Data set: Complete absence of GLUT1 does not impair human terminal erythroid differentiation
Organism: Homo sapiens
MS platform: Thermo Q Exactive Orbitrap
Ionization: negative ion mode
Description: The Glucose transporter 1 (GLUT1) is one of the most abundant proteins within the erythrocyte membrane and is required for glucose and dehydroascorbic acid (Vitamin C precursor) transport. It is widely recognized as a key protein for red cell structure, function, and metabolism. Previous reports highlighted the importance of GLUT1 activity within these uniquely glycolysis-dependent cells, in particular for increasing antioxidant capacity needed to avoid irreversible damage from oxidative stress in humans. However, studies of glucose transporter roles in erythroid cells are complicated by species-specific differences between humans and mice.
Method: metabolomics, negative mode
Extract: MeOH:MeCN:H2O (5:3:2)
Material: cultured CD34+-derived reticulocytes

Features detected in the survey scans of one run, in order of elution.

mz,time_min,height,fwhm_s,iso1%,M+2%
317.1101,0.59,1.6e4,2,-,-
254.9128,0.59,1.5e4,2,-,-
458.9474,0.59,1.2e4,2,-,-
197.9721,0.59,5.5e4,1,-,-
229.0823,0.59,4.5e4,1,-,-
274.1042,0.59,4.3e4,2,-,-
251.9885,0.59,4.3e4,2,-,-
193.0344,0.59,4.1e4,1,-,-
388.0651,0.59,3.6e4,1,-,-
124.9898,0.59,3.3e4,2,-,-
223.9259,0.59,3.0e4,1,-,-
267.0720,0.59,3.0e4,2,-,-
258.0380,0.59,2.8e4,3,-,-
545.9803,0.59,2.7e4,2,-,-
178.8836,0.59,2.5e4,2,-,-
200.9317,0.60,6.3e4,2,-,-
448.0033,0.60,6.0e4,2,-,-
89.9681,0.60,4.7e4,2,-,-
721.1470,0.60,3.4e4,1,-,-
288.0833,0.60,3.3e4,2,-,-
192.8885,0.60,3.3e4,1,-,-
75.0071,0.60,4.9e4,3,-,-
424.1393,0.60,4.7e4,1,-,-
214.0478,0.60,4.0e4,2,-,-
106.9793,0.60,2.4e4,2,-,-
133.9790,0.62,6.3e4,1,-,-
258.8918,0.62,5.5e4,2,-,-
316.8507,0.62,4.8e4,1,-,-
172.9400,0.62,4.3e4,5,-,-
296.8899,0.62,4.2e4,2,-,-
326.9183,0.62,2.4e4,2,-,-
348.9655,0.62,6.3e4,1,-,-
613.0882,0.62,6.3e4,1,-,-
381.0080,0.62,6.2e4,2,-,-
136.0061,0.62,5.8e4,1,-,-
219.0444,0.62,5.8e4,2,-,-
277.0329,0.62,5.6e4,2,-,-
171.0262,0.62,5.1e4,1,-,-
255.2329,0.62,5.1e4,2,-,-
364.9394,0.62,4.0e4,2,-,-
